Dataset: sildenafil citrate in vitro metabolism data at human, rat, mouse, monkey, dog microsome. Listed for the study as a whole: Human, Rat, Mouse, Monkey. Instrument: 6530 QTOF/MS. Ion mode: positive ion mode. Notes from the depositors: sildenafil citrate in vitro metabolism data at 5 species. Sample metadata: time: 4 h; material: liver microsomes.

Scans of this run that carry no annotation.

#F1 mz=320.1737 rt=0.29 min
msms <- data.frame(peak_mz = c(151.9268, 140.9594, 117.0093, 173.0524, 155.8882, 156.9501, 158.9531, 200.9208, 202.9357, 291.1109, 125.0543, 228.8832, 125.0841, 188.9304, 198.9311, 258.0525, 199.9243, 274.9782, 263.2579, 114.8670, 193.2444, 228.7513, 284.8031, 136.9177, 202.7929, 198.9770, 146.1531, 147.9590),
  y = c(100, 70, 69, 64, 54, 54, 53, 35, 30, 28, 24, 21, 21, 20, 18, 14, 14, 13, 12, 12, 11, 11, 11, 10, 10, 9, 9, 9))

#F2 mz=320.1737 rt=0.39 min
msms <- data.frame(peak_mz = c(149.9649, 156.9520, 122.9506, 220.9171, 159.9174, 176.9075, 130.8625, 196.9642, 158.1256, 104.0333, 189.9258, 211.0883, 134.1315, 127.0499, 168.9970, 293.6766, 139.0940, 124.1646, 138.9176, 128.9524),
  y = c(100, 38, 35, 35, 31, 27, 25, 22, 17, 17, 17, 16, 14, 10, 10, 10, 9, 9, 9, 9))

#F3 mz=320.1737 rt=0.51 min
msms <- data.frame(peak_mz = c(184.9023, 117.0325, 196.1091, 154.9424, 118.9182, 257.0847, 182.9333, 218.9494, 140.9122, 172.9412, 206.9670, 160.9177, 132.9712, 198.9299, 132.9247, 263.0123, 158.9216, 263.0474, 264.2810, 280.1466, 198.9743, 134.0618, 140.9419, 124.0692, 178.8325),
  y = c(100, 29, 29, 22, 21, 20, 20, 19, 17, 16, 16, 15, 14, 14, 13, 11, 10, 9, 7, 7, 7, 7, 7, 7, 6))

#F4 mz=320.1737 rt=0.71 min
msms <- data.frame(peak_mz = c(128.9437, 142.9516, 152.9529, 123.0430, 156.9536, 145.0985, 111.0026, 134.8878, 185.9759, 118.0427, 202.9014, 182.9453, 136.9065, 231.0261, 115.0344, 313.1652, 175.9769, 259.7514, 308.1748, 128.9874, 203.2438, 182.9901, 307.8299, 227.1447, 105.8784, 136.1050),
  y = c(100, 95, 94, 74, 67, 40, 39, 38, 33, 29, 29, 24, 19, 18, 17, 16, 14, 12, 11, 10, 8, 8, 8, 8, 7, 7))

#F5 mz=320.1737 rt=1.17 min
msms <- data.frame(peak_mz = c(132.0595, 174.9625, 205.0541, 100.9573, 142.0475, 140.9592, 231.0426, 140.9193, 196.9661, 202.9079, 159.9118, 206.8146, 132.9639, 244.0713, 109.8794, 242.0423, 219.9193),
  y = c(100, 62, 49, 38, 36, 27, 21, 19, 17, 13, 12, 11, 10, 10, 9, 8, 8))

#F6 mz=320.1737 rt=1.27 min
msms <- data.frame(peak_mz = c(175.0327, 220.9307, 149.0688, 116.9934, 238.9117, 100.0512, 148.8368, 174.9710, 160.9587, 203.1216, 133.9214, 143.9175, 160.9196, 200.8897, 198.9317, 156.9290, 138.9994, 238.9494, 192.9605, 175.1218, 248.1096, 274.8559, 211.9298, 132.9315, 175.1921, 188.9249, 221.1102, 196.9633, 207.8232, 159.0415, 202.1115, 203.1629, 100.9710, 103.9778),
  y = c(100, 69, 65, 51, 45, 44, 40, 40, 39, 30, 30, 26, 24, 20, 19, 19, 14, 13, 13, 9, 8, 8, 8, 8, 8, 8, 7, 7, 7, 7, 7, 7, 7, 7))

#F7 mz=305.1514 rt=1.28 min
msms <- data.frame(peak_mz = c(116.9976, 144.9965, 127.9958, 114.9941, 147.0209, 230.1027, 125.9786, 159.0249, 154.0107, 143.9195, 157.0267, 128.9912, 156.0065, 118.9145, 188.9083, 145.0243, 144.0045, 143.0053, 131.9673, 126.9827, 183.0411, 186.0409, 130.9948, 174.0355, 236.8134, 170.0360, 155.0112, 110.0949, 200.9220, 151.9984, 220.9129, 157.9841, 113.9892, 194.8421, 134.8851, 116.0914),
  y = c(100, 58, 50, 39, 39, 33, 32, 31, 28, 26, 26, 25, 25, 22, 21, 21, 20, 20, 19, 19, 19, 18, 18, 15, 14, 14, 13, 12, 12, 11, 11, 11, 10, 10, 9, 8))

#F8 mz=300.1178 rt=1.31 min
msms <- data.frame(peak_mz = c(108.9636, 177.0289, 122.9587, 203.0581, 107.9687, 189.0552, 146.9984, 160.0150, 118.9773, 139.9592, 195.0083, 241.0231, 191.0544, 142.0338, 120.9576, 109.9749, 178.0745, 123.0950, 276.8257, 113.1180, 115.0043, 131.9958, 175.0256, 138.9691, 251.7222, 149.0051, 100.9539, 160.9250, 141.9802, 146.0036, 218.0632, 208.0574, 219.2701, 161.0201, 126.1127, 234.0901),
  y = c(100, 46, 45, 34, 33, 28, 28, 25, 24, 24, 23, 23, 21, 21, 19, 19, 18, 17, 17, 16, 15, 13, 13, 13, 12, 11, 10, 9, 8, 8, 8, 8, 7, 7, 7, 6))

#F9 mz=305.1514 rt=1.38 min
msms <- data.frame(peak_mz = c(157.0290, 114.9835, 140.9253, 183.0429, 140.9523, 145.0258, 130.9846, 140.9966, 147.0221, 155.0218, 127.9940, 129.9930, 135.9621, 149.8654, 128.9994, 126.9802, 144.9232, 151.8599, 160.9052, 110.9579, 110.0703, 173.8554, 179.0136, 146.9462, 211.0840, 143.0104, 191.0506, 166.9847, 251.0810, 159.0245, 230.0869, 111.8792, 181.0238, 195.0449, 188.0557, 184.0554),
  y = c(100, 57, 57, 49, 40, 40, 40, 40, 39, 32, 31, 29, 27, 26, 26, 26, 25, 25, 24, 24, 24, 24, 18, 17, 17, 16, 16, 15, 15, 14, 14, 13, 13, 13, 12, 12))

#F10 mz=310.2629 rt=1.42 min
msms <- data.frame(peak_mz = c(139.0845, 112.1104, 144.9148, 140.9119, 210.8819, 100.9531, 107.9739, 182.9557, 112.8954, 132.8920, 120.0814, 134.9904, 150.9168, 136.9265, 122.0655, 135.9648, 138.0949, 140.8735, 112.0784, 160.9806, 111.9861, 212.8694, 134.8833, 123.0680, 124.0697, 155.8891, 125.8817, 214.8454, 132.9770, 148.0822, 192.8752, 112.1525, 110.0624, 283.9513, 230.8203, 240.2404),
  y = c(100, 85, 48, 47, 44, 42, 35, 33, 32, 30, 28, 28, 27, 23, 22, 21, 20, 18, 17, 16, 15, 13, 12, 11, 11, 11, 10, 8, 8, 8, 8, 8, 7, 6, 5, 5))

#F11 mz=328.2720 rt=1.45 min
msms <- data.frame(peak_mz = c(112.1104, 114.8799, 128.8716, 139.1067, 172.8632, 112.9021, 110.0974, 129.0988, 139.0072, 126.0658, 165.0087, 122.0630, 110.9729, 109.9632, 122.9361, 197.1011, 120.8780, 140.9113, 136.9254, 156.8936, 222.9363, 293.7943, 214.8223, 220.8148, 130.8645, 155.0784, 182.9622, 141.0903, 266.8226, 194.8791, 141.0656, 115.8854, 124.0801, 183.7924, 253.8432, 212.8268),
  y = c(100, 97, 96, 96, 94, 92, 77, 61, 56, 52, 50, 50, 43, 38, 35, 35, 34, 34, 32, 29, 25, 23, 22, 21, 21, 20, 18, 17, 17, 15, 15, 13, 12, 10, 10, 9))

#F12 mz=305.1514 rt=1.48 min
msms <- data.frame(peak_mz = c(157.0291, 128.9957, 154.0159, 159.0242, 126.9806, 145.0085, 143.0138, 131.0013, 183.0453, 101.9830, 185.0386, 147.0254, 114.9891, 129.9987, 100.9641, 133.0083, 127.9995, 118.9901, 142.0016, 152.0044, 125.9768, 102.9674, 116.0022, 144.0203, 116.9836, 132.9015, 110.9638, 112.0846, 155.0121, 140.9956, 181.0250, 103.9804, 150.9839, 169.0227, 113.9788, 146.0291),
  y = c(100, 97, 61, 57, 56, 55, 55, 52, 50, 48, 47, 46, 44, 44, 36, 33, 32, 30, 25, 24, 24, 23, 23, 22, 20, 20, 19, 19, 16, 15, 15, 14, 14, 13, 13, 12))

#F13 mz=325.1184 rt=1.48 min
msms <- data.frame(peak_mz = c(112.1131, 122.0545, 114.9425, 117.0718, 202.9127, 132.0745, 151.0985, 264.8176, 122.9481, 310.7950, 187.1048, 141.1093, 130.9021, 204.8638, 128.0425, 155.8905, 110.0737, 114.9718, 110.1078, 128.0726, 151.1382, 170.8783, 274.7726, 115.0742, 139.0458, 121.9771, 126.8826, 117.1168, 226.1492, 230.0356, 187.9300),
  y = c(100, 89, 73, 58, 47, 46, 36, 35, 35, 31, 29, 29, 26, 25, 24, 23, 22, 18, 15, 15, 14, 12, 12, 11, 11, 9, 9, 9, 9, 8, 8))

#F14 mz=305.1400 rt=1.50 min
msms <- data.frame(peak_mz = c(102.9599, 171.0195, 143.0151, 157.0254, 130.9917, 105.0963, 185.9068, 218.8133, 179.0226, 263.3140, 285.2766, 218.8939, 157.0780, 129.0109, 207.2189, 297.8358, 108.9453, 292.1266, 227.2068),
  y = c(100, 74, 42, 31, 24, 23, 19, 19, 16, 13, 13, 12, 11, 11, 9, 9, 9, 8, 8))

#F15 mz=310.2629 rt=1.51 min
msms <- data.frame(peak_mz = c(112.1143, 139.0892, 140.0898, 152.1052, 148.9075, 127.1263, 153.1035, 111.1011, 124.0730, 114.0734, 112.0739, 187.7760, 138.0903, 148.8645, 111.9775, 219.9035, 283.9145, 114.8670, 166.8997, 174.9157, 287.0653, 263.1846),
  y = c(100, 60, 35, 26, 26, 23, 18, 17, 14, 12, 12, 8, 8, 6, 6, 6, 6, 5, 5, 5, 5, 4))

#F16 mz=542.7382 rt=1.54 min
msms <- data.frame(peak_mz = c(122.9251, 212.8538, 254.8668, 256.8613, 330.7675, 124.9247),
  y = c(100, 17, 11, 8, 5, 4))

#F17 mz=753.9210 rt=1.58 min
msms <- data.frame(peak_mz = c(212.8519, 330.7814, 368.7362, 174.8975, 156.8872, 288.9337, 406.8485, 405.9729, 541.9100, 254.8646, 448.6974, 292.8157, 176.8925, 314.7968, 250.0880, 423.9788, 274.8123, 214.0664, 566.6010, 290.9279, 256.8582, 408.8422, 320.9782, 504.6740, 368.9026, 606.6116, 604.5876, 175.8931, 388.8071, 338.9462, 407.9746, 214.8517, 637.9501, 526.6639, 252.9080, 485.9438),
  y = c(100, 43, 42, 41, 25, 22, 20, 19, 18, 17, 16, 15, 15, 12, 11, 11, 10, 9, 9, 9, 9, 8, 8, 8, 8, 7, 7, 7, 7, 7, 6, 6, 6, 6, 6, 6))

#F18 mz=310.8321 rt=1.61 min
msms <- data.frame(peak_mz = c(122.0644, 159.0648, 139.0829, 186.0716, 169.8919, 212.8461, 293.9577, 282.9369, 159.1182, 195.1145, 308.2287, 114.9345, 122.9801, 298.2608, 225.7922),
  y = c(100, 70, 25, 24, 20, 18, 17, 10, 9, 9, 9, 8, 7, 7, 7))

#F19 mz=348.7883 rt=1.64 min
msms <- data.frame(peak_mz = c(212.8508, 319.1479, 214.9830, 317.9928, 150.1529, 131.0441, 248.8067, 291.3026, 296.2278, 257.2686),
  y = c(100, 12, 12, 9, 8, 8, 8, 8, 8, 8))

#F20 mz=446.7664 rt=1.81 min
msms <- data.frame(peak_mz = c(212.8526, 214.8509, 174.8986, 234.8406),
  y = c(100, 24, 15, 7))

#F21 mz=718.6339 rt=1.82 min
msms <- data.frame(peak_mz = c(212.8537, 330.7784, 332.7764, 214.8520, 448.7018, 174.8972, 250.8067),
  y = c(100, 61, 20, 16, 11, 9, 4))

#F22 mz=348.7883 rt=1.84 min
msms <- data.frame(peak_mz = c(212.8557, 214.8446, 328.2207, 167.8006, 285.9266, 185.0785, 105.8988, 203.1028, 224.0054),
  y = c(100, 31, 9, 9, 7, 7, 6, 6, 6))

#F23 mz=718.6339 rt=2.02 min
msms <- data.frame(peak_mz = c(212.8544, 330.7766, 214.8515, 332.7724, 348.7899, 174.8978, 368.7318, 448.6984, 450.7010),
  y = c(100, 57, 20, 16, 9, 7, 7, 7, 4))

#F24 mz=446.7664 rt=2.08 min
msms <- data.frame(peak_mz = c(212.8539, 214.8503, 174.8965, 215.8681, 120.9622),
  y = c(100, 13, 12, 5, 4))

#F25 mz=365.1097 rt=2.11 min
msms <- data.frame(peak_mz = c(203.0553, 105.0671, 198.8866, 232.8792, 195.1042, 218.0677, 202.8994, 212.8502, 309.8526, 272.7942, 354.8319, 184.1550, 353.2570, 360.9826, 198.9496),
  y = c(100, 72, 69, 45, 33, 32, 16, 13, 12, 11, 9, 8, 7, 7, 7))

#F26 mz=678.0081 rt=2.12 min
msms <- data.frame(peak_mz = c(212.8522, 330.9408, 330.7779, 216.9062, 330.0623, 312.9244, 350.0148, 368.0170, 447.9855, 174.0213, 410.9084, 232.0853, 313.0587, 312.0476, 250.0907, 465.9964, 134.9850, 466.7076, 348.9390, 174.8974, 314.0587, 331.9469, 332.9417, 136.0655),
  y = c(100, 36, 34, 21, 20, 20, 13, 12, 10, 10, 9, 9, 8, 8, 8, 8, 6, 6, 5, 5, 5, 5, 5, 4))

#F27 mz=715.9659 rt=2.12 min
msms <- data.frame(peak_mz = c(156.8858, 368.8990, 288.9327, 174.8981, 212.8515, 236.8562, 330.7757, 252.9088, 350.8844, 370.8907, 368.0243, 386.9080, 270.9149, 405.9793, 254.8635, 250.0952, 176.8941, 423.9819, 351.0034, 351.8891, 296.8259, 504.9391, 272.9173, 330.0527, 387.9595, 266.8600, 238.8950, 503.9607, 485.9413, 407.9779, 256.8624, 238.8471, 136.0584, 448.8656, 289.9450, 174.0169),
  y = c(100, 90, 88, 88, 65, 61, 53, 49, 46, 36, 33, 31, 30, 30, 27, 26, 23, 19, 17, 16, 16, 14, 14, 13, 12, 12, 12, 11, 10, 10, 10, 10, 10, 9, 9, 9))

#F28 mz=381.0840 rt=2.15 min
msms <- data.frame(peak_mz = c(220.9221, 124.0633, 129.1382, 266.8675, 194.9645, 335.0273, 281.1464, 301.1992, 208.9834, 209.1883, 225.7951, 287.7958),
  y = c(100, 39, 18, 17, 17, 14, 11, 11, 11, 10, 9, 8))

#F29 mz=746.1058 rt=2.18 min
msms <- data.frame(peak_mz = c(302.0461, 320.0543, 136.0628, 150.0572, 204.0697, 276.0692, 303.0417, 108.0476, 400.0208, 410.0313, 312.0526, 398.0008, 214.8497, 222.0800, 176.9957, 304.0513, 136.9429, 330.0568, 321.0652, 401.0428),
  y = c(100, 54, 38, 37, 15, 13, 12, 12, 10, 8, 7, 6, 5, 5, 5, 5, 4, 4, 4, 4))

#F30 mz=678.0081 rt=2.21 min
msms <- data.frame(peak_mz = c(330.9399, 330.0627, 216.9068, 312.0507, 212.8554, 134.9849, 174.0184, 350.0051, 410.9135, 312.9351, 214.9496, 466.0009, 447.9836, 232.9687, 330.7723, 331.0710, 137.0634, 300.8894, 136.0643, 331.9573, 176.0199, 313.0717, 348.9521, 232.0853, 368.0220, 294.9140, 400.9255, 426.9643, 464.6626, 429.8589, 332.9321, 233.0891, 534.7489),
  y = c(100, 55, 37, 33, 31, 28, 22, 21, 18, 16, 15, 11, 11, 10, 10, 9, 8, 8, 7, 7, 7, 7, 7, 6, 6, 6, 5, 5, 5, 4, 4, 4, 4))

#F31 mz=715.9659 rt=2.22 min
msms <- data.frame(peak_mz = c(368.8961, 288.9275, 174.8987, 156.8868, 252.9098, 405.9770, 270.9187, 350.8874, 320.8671, 406.9802, 236.8529, 368.0127, 485.9276, 350.0089, 387.9594, 386.9112, 503.9538, 254.8883, 250.0977, 176.8940, 288.0489, 407.9733, 449.8519, 369.9121, 425.9661, 352.8735, 196.8795, 306.9489, 134.9813, 291.9531, 423.9875, 448.8710, 238.8552, 487.9531, 228.9072, 336.8492),
  y = c(100, 97, 95, 83, 70, 54, 44, 38, 27, 25, 24, 23, 21, 20, 17, 16, 15, 14, 14, 14, 13, 12, 12, 12, 12, 9, 9, 8, 8, 8, 8, 8, 7, 7, 7, 7))

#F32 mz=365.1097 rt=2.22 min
msms <- data.frame(peak_mz = c(182.9156, 136.0635, 202.9139, 108.0435, 136.9391, 122.9856, 110.0693, 198.8768, 236.8291, 123.0845, 222.9064, 274.2242, 184.8979, 153.0189, 269.9386, 145.1668, 129.8677, 137.0164, 216.9019, 220.9150, 187.9508, 133.0856, 300.2611, 148.0082, 147.9172, 173.8989, 159.8240, 360.8303),
  y = c(100, 95, 76, 65, 62, 54, 48, 46, 45, 43, 31, 25, 24, 22, 20, 20, 15, 14, 14, 13, 12, 11, 10, 10, 10, 9, 9, 8))

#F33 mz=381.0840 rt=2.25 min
msms <- data.frame(peak_mz = c(202.9106, 220.9266, 136.0658, 218.9352, 232.8724, 129.1357, 220.9812, 136.9283, 194.9641, 200.9339, 168.9082, 322.8631, 250.8797, 262.0859, 120.0471, 234.1240, 107.0710, 108.0428, 202.0733, 280.8683, 229.1082, 235.2011, 190.0396, 231.2836, 278.3292, 361.2998, 221.0821, 241.0843, 215.1154),
  y = c(100, 100, 87, 78, 68, 45, 35, 34, 32, 29, 29, 26, 26, 25, 23, 19, 19, 14, 14, 11, 10, 9, 9, 8, 8, 7, 7, 7, 7))

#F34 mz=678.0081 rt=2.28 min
msms <- data.frame(peak_mz = c(330.9392, 330.0665, 216.9084, 312.0515, 350.0103, 136.0636, 410.9131, 214.9530, 312.9352, 447.9839, 298.9098, 212.8511, 368.0116, 218.9103, 448.7045, 134.9852, 250.0942, 331.0648, 300.8988, 174.0184, 332.9308, 466.0029, 232.9602, 331.9436, 294.9120, 449.9878, 387.7409, 482.6679, 389.0322, 250.9714, 456.7635, 427.9963, 313.0694, 400.9276, 352.7512, 426.9561),
  y = c(100, 91, 71, 66, 50, 49, 46, 44, 31, 28, 17, 16, 15, 14, 13, 13, 12, 12, 12, 11, 11, 10, 9, 9, 8, 7, 7, 7, 6, 6, 6, 6, 5, 5, 5, 5))

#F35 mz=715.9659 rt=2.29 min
msms <- data.frame(peak_mz = c(368.8938, 156.8863, 174.8989, 405.9774, 386.9108, 288.9366, 350.8867, 252.9109, 350.0067, 254.8610, 236.8598, 270.9136, 250.0993, 370.9018, 321.8744, 442.8405, 290.9176, 485.9397, 388.9113, 351.0040, 253.9185, 384.8194, 503.9621, 369.8991, 467.9259, 505.6547, 504.9542, 199.1833, 256.8588, 214.0694, 369.0322, 158.8950, 251.0935, 535.9087, 212.8550),
  y = c(100, 85, 36, 33, 29, 25, 24, 21, 19, 18, 15, 13, 12, 12, 9, 8, 8, 7, 6, 6, 6, 6, 6, 5, 5, 5, 5, 5, 4, 4, 4, 4, 4, 4, 4))

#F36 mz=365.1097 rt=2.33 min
msms <- data.frame(peak_mz = c(202.9088, 148.9110, 124.0797, 136.9341, 136.0632, 220.9209, 140.9629, 213.8847, 152.9026, 214.8665, 189.9865, 124.0435, 203.0496, 252.9472, 317.9738, 245.8898, 136.0993, 202.9732, 164.8990),
  y = c(100, 27, 26, 25, 18, 17, 14, 12, 12, 7, 7, 7, 6, 6, 5, 5, 5, 5, 4))

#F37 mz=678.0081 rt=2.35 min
msms <- data.frame(peak_mz = c(330.9409, 330.0630, 216.9082, 410.9073, 350.0108, 312.0504, 447.9824, 136.0634, 368.0223, 312.9318, 134.9812, 214.9551, 331.0567, 466.0048, 354.9434, 332.9372, 228.9087, 232.0862, 313.0591, 322.8932, 386.0328, 250.0987, 448.9794, 101.0746, 294.9238, 129.1054, 540.7436),
  y = c(100, 57, 40, 40, 40, 33, 31, 27, 22, 22, 17, 13, 11, 10, 8, 8, 8, 7, 7, 7, 6, 6, 5, 4, 4, 4, 4))

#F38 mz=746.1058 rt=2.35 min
msms <- data.frame(peak_mz = c(302.0449, 136.0638, 150.0556, 320.0560, 303.0498, 400.0211, 108.0445, 410.0288, 312.0533, 276.0671, 204.0709, 151.0623, 178.0887),
  y = c(100, 42, 35, 29, 15, 15, 15, 8, 8, 7, 6, 5, 4))

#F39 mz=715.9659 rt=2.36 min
msms <- data.frame(peak_mz = c(368.9016, 174.8984, 156.8834, 254.8650, 252.9057, 350.8847, 288.9325, 236.8448, 176.8916, 251.0932, 485.9424, 370.8980, 405.9780, 503.9619, 374.8097, 352.8902, 565.9255, 250.0912, 232.0816, 504.9738, 423.9891, 216.9121, 160.8810, 291.9436, 348.8102, 386.9078, 486.9447, 423.8379, 270.9238, 368.0253, 338.8816, 503.8225, 435.1760, 332.8670, 600.7399, 271.9281),
  y = c(100, 71, 68, 58, 54, 49, 40, 25, 25, 22, 21, 20, 20, 20, 18, 17, 16, 13, 12, 11, 11, 11, 10, 9, 9, 9, 8, 8, 7, 7, 7, 7, 7, 7, 6, 6))

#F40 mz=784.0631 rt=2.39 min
msms <- data.frame(peak_mz = c(330.9436, 350.0111, 178.0851, 358.0115, 437.9799, 340.0026, 312.9301, 342.0120, 368.0112, 447.9688, 668.6585, 468.7589, 368.0490, 332.9340, 160.0790, 156.8904, 216.9666, 569.1390, 312.0467, 632.0040, 353.0060, 428.7326, 558.1634, 179.0902, 302.0518, 341.0156, 333.9385, 356.7562, 314.9327, 220.0527, 439.9699, 375.0353, 466.0033, 212.8565, 749.0213, 476.9538),
  y = c(100, 66, 63, 57, 52, 39, 35, 33, 28, 27, 26, 23, 22, 22, 22, 21, 19, 19, 19, 18, 18, 17, 17, 17, 16, 16, 16, 16, 15, 15, 15, 15, 15, 15, 14, 14))
